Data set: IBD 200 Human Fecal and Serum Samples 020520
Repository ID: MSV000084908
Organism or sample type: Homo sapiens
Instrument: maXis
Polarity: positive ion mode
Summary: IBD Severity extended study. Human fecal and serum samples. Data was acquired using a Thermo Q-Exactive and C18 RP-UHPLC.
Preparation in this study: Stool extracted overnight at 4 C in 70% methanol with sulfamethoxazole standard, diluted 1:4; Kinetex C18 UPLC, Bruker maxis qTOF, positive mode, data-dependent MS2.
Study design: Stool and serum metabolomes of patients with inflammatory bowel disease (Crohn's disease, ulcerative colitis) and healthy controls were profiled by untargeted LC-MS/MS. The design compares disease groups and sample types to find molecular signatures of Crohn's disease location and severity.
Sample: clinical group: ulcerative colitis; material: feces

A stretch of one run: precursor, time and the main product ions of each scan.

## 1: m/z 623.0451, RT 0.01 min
# Major, > 30 %
540.0053,477.9889,558.0164
# Moderate, 5–30 %
455.9881,475.9942,393.9703,541.0093,415.9728,413.9766,331.9534,351.9589,353.9564,289.9439,457.9829
# Minor, ≤ 5 %
559.0218

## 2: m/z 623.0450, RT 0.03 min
# Major, > 30 %
540.0068,477.9888,558.0167
# Moderate, 5–30 %
475.9943,455.9861,393.9697,541.0083,413.9754,331.9528,415.9722,351.9587,289.9430
# Minor, ≤ 5 %
457.9832,353.9539

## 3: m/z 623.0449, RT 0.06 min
# Major, > 30 %
540.0071,477.9890,558.0162
# Moderate, 5–30 %
475.9946,455.9900,393.9704,415.9711,413.9782,331.9529,541.0079,351.9591,289.9420,457.9842,478.9898

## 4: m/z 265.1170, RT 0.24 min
# Major, > 30 %
122.0707,144.0472
# Moderate, 5–30 %
81.0442,113.0285,126.0361,123.0733
# Minor, ≤ 5 %
80.0493,145.0502

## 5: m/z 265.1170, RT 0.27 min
# Major, > 30 %
122.0706,144.0470
# Moderate, 5–30 %
81.0445,113.0288,126.0364,123.0738
# Minor, ≤ 5 %
80.0488

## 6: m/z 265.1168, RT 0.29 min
# Major, > 30 %
122.0706,144.0469
# Moderate, 5–30 %
81.0447,113.0288,126.0369,123.0733
# Minor, ≤ 5 %
80.0491,145.0491

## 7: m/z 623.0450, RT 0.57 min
# Major, > 30 %
540.0055,477.9895,558.0167
# Moderate, 5–30 %
475.9936,455.9868,393.9691,413.9755,415.9721,541.0094,331.9525,351.9595
# Minor, ≤ 5 %
457.9856,353.9575

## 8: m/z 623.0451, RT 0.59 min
# Major, > 30 %
540.0068,558.0156,477.9893
# Moderate, 5–30 %
475.9960,455.9881,393.9721,415.9719,541.0062,413.9773,457.9808,331.9536
# Minor, ≤ 5 %
289.9435,478.9876

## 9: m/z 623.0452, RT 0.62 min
# Major, > 30 %
540.0059,477.9892
# Moderate, 5–30 %
558.0182,475.9933,455.9863,393.9700,541.0074,415.9709,413.9781,331.9528,457.9839,351.9593,478.9895
# Minor, ≤ 5 %
559.0174,125.9912

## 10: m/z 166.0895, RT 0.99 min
# Major, > 30 %
103.0537,77.0385,120.0806
# Moderate, 5–30 %
105.0444,91.0538,95.0482,104.0559,79.0553
# Minor, ≤ 5 %
78.0406,93.0699

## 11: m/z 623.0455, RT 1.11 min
# Major, > 30 %
540.0062,477.9900,558.0172
# Moderate, 5–30 %
393.9703,455.9873,475.9940,415.9724,541.0071,413.9749,331.9534,351.9605,457.9836,289.9426

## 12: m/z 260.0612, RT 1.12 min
# Major, > 30 %
242.0447
# Moderate, 5–30 %
198.0540,214.0495,260.0587,243.0454,142.0694
# Minor, ≤ 5 %
165.0166

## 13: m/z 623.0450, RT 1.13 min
# Major, > 30 %
540.0060,477.9893,558.0161
# Moderate, 5–30 %
393.9697,475.9939,455.9866,415.9739,541.0111,413.9766,331.9544,351.9568
# Minor, ≤ 5 %
289.9435,457.9850

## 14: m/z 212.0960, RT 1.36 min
# Major, > 30 %
120.0797,148.0753,176.0694,133.0509,103.0536,120.0435
# Moderate, 5–30 %
135.0294,105.0563,92.0482,79.0422,106.0272,77.0379,108.0438,130.0641,118.0643,132.0798,104.0508,121.0828,93.0686,91.0535,132.0466,134.0218,84.9591,119.0361,82.0266,107.0331,119.0727,65.0383,149.0769,120.0228,134.0579,117.0567,78.0328,80.0500,194.0836,92.0235

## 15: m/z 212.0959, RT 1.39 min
# Major, > 30 %
120.0805,148.0749,176.0698
# Moderate, 5–30 %
103.0537,133.0504,120.0447,77.0385,91.0541,92.0484,135.0310,105.0553,79.0415,104.0489,134.0233,108.0439,107.0364,93.0669,132.0436,121.0845,80.0497,106.0282,132.0806,118.0635,130.0638,92.0248,119.0469,136.0368,121.0289
# Minor, ≤ 5 %
149.0788,117.0562,177.0735,65.0388,84.9584,106.0630,120.0180,82.0296

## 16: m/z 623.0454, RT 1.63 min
# Major, > 30 %
540.0060,477.9882,558.0165
# Moderate, 5–30 %
455.9877,475.9948,393.9679,413.9766,415.9732,541.0076,331.9542,351.9609,457.9825

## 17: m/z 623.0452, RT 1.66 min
# Major, > 30 %
540.0060,477.9894,558.0174
# Moderate, 5–30 %
475.9946,393.9702,455.9893,415.9732,541.0092,413.9766,331.9539,457.9845
# Minor, ≤ 5 %
289.9423,351.9600,478.9880,353.9548

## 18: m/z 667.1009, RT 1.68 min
# Major, > 30 %
622.0271
# Moderate, 5–30 %
540.0111,623.0285
# Minor, ≤ 5 %
622.9879,623.0752,602.0204,519.2557,624.0183

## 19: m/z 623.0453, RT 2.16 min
# Major, > 30 %
540.0062,477.9887,558.0157
# Moderate, 5–30 %
393.9697,475.9937,455.9886,415.9727,413.9763,541.0095,351.9604,331.9528,289.9416
# Minor, ≤ 5 %
559.0188,457.9832

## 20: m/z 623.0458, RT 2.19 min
# Major, > 30 %
540.0053,477.9893,558.0159
# Moderate, 5–30 %
393.9695,475.9935,455.9862,415.9725,413.9755,541.0098,351.9610,331.9542,457.9824,289.9423
# Minor, ≤ 5 %
478.9923,559.0205

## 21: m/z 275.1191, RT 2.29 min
# Major, > 30 %
123.0786
# Moderate, 5–30 %
81.0443,122.0711,136.0377,259.0849,108.0443,257.1000
# Minor, ≤ 5 %
96.0662,124.0827,198.0575,171.0558,120.0437,273.1219,170.0607,84.9629

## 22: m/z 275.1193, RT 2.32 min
# Major, > 30 %
123.0783
# Moderate, 5–30 %
81.0443,122.0708,257.1028,82.0525,136.0390
# Minor, ≤ 5 %
124.0826,199.0470,110.0687,108.0468

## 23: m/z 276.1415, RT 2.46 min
# Major, > 30 %
132.0569,103.0541,131.0475
# Moderate, 5–30 %
133.0524,184.0519,157.0019,141.0135,149.0832,134.0593,107.0481,167.0241,169.0296,148.0769,130.0673,139.0305,91.0528,120.0810,121.0809,159.0000,98.0966,70.0645,81.0445,138.0230,77.0385,104.0603,119.0491,185.0570,105.0441,150.0659,168.0295,113.0127,136.0739
# Minor, ≤ 5 %
78.0446,123.0772,166.0868

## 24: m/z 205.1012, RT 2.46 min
# Major, > 30 %
118.0642,143.0720,117.0561,130.0653,91.0537,115.0541
# Moderate, 5–30 %
146.0603,132.0793,144.0798,142.0650,170.0591,119.0644,89.0369,116.0455,132.0448,116.0629
# Minor, ≤ 5 %
157.0867,159.0928

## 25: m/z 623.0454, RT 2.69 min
# Major, > 30 %
540.0065,477.9886,558.0157
# Moderate, 5–30 %
455.9861,393.9714,475.9937,415.9734,413.9771,541.0095,331.9543,289.9437,351.9597
# Minor, ≤ 5 %
373.9652,457.9826,478.9961

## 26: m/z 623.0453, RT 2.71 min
# Major, > 30 %
540.0065,477.9900,558.0175
# Moderate, 5–30 %
393.9704,475.9935,455.9886,415.9732,541.0116,413.9789,331.9559,457.9873
# Minor, ≤ 5 %
478.9827,333.9493,395.9684,269.9406,351.9590

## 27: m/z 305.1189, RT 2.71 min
# Major, > 30 %
134.0599,152.0691
# Moderate, 5–30 %
124.0746,135.0612,123.0734
# Minor, ≤ 5 %
275.1161,96.0829,269.0907,106.0633,274.0541,122.0721,94.0647

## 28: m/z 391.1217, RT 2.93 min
# Major, > 30 %
178.0494,196.0599,136.0388
# Moderate, 5–30 %
179.0527,108.0441,197.0632
# Minor, ≤ 5 %
152.0699,137.0424

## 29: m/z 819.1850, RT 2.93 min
# Major, > 30 %
429.0603,447.0712
# Moderate, 5–30 %
385.0704,430.0627,448.0753,403.0802
# Minor, ≤ 5 %
624.1158,386.0774,449.0685,270.0292,451.0582,218.0389,404.0859

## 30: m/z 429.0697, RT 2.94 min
# Major, > 30 %
190.0179,226.0378,208.0279
# Moderate, 5–30 %
367.0603,234.0067,178.0515,252.0150,227.0394,230.0210,385.0802,251.0806,397.0325,368.0742,209.0299,270.0285,152.0716,130.9771,191.0180,136.0345,243.0119,343.0611,379.0333,98.9771,100.0778

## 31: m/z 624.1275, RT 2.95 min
# Major, > 30 %
622.0284
# Moderate, 5–30 %
540.0051
# Minor, ≤ 5 %
477.9893,558.0156,385.0710,475.9930

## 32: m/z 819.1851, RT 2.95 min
# Major, > 30 %
429.0599,447.0730
# Moderate, 5–30 %
385.0725,448.0729,430.0636,403.0829,449.0671
# Minor, ≤ 5 %
431.0736,218.0401,386.0708,367.0558,624.1127

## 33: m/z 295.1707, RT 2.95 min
# Major, > 30 %
195.1133,133.0743
# Moderate, 5–30 %
95.0606,97.0759,190.0161,108.0461,136.0759,83.0480,150.0546,196.1159,121.0790,91.0520,177.1035,136.0399,176.9843,230.0215,205.9882,178.0471,197.1298,199.0228,209.9825,126.0553,172.0082,180.9825,70.0707,107.0611,226.0374,148.9933

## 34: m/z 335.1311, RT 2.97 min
# Major, > 30 %
300.0871,317.1101,299.1003
# Moderate, 5–30 %
136.0401,136.0758,254.0821,164.0681,183.0884,244.0863,301.0880,122.0577,240.0681,318.0923,67.0538,182.0815,226.0822,123.0792,205.9901,108.0423,150.0518,110.0631,161.0803,187.0841,81.0329,170.0883,184.0710,199.0640,267.9895,121.0642,180.9810,94.0641,108.0802,155.0557,245.0844,272.0903,165.0758

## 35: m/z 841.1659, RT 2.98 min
# Major, > 30 %
451.0406,644.0120
# Moderate, 5–30 %
218.0404,469.0506,448.0262,452.0385,684.0396,240.0230,690.0620,407.0607,470.0507,453.0546,662.0599,143.0672,648.0830
# Minor, ≤ 5 %
273.9941,416.1555,477.7437

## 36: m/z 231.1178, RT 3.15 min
# Major, > 30 %
143.0726,158.0961
# Moderate, 5–30 %
156.0805,168.0795,154.0645,130.0656,118.0648,129.0711,144.0736,117.0566,167.0728,159.1021,169.0829,146.0555
# Minor, ≤ 5 %
119.0589,131.0694,74.0266,128.1208

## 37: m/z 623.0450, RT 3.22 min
# Major, > 30 %
540.0059,477.9902,558.0188
# Moderate, 5–30 %
475.9948,393.9723,455.9881,415.9727,541.0085,413.9768,457.9844,289.9429,331.9553,351.9581,478.9926
# Minor, ≤ 5 %
559.0254

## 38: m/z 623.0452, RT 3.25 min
# Major, > 30 %
540.0063,477.9902,558.0151
# Moderate, 5–30 %
393.9717,455.9854,541.0087,475.9928,415.9722,413.9761,331.9525,353.9563,351.9573,457.9808

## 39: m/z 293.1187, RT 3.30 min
# Major, > 30 %
258.0746
# Moderate, 5–30 %
275.1017,214.0839,232.0933,276.0862,230.0837,259.0765,174.0898,131.0697
# Minor, ≤ 5 %
206.0194,144.0827,174.0579,212.0721,236.1036,211.0757,183.0345,240.0628

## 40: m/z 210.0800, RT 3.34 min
# Major, > 30 %
108.0438,80.0495,136.0387
# Moderate, 5–30 %
192.0654,92.0497
# Minor, ≤ 5 %
110.0617,93.0557,109.0285,65.0384,109.0458,137.0414,93.0321,81.0538,166.0849
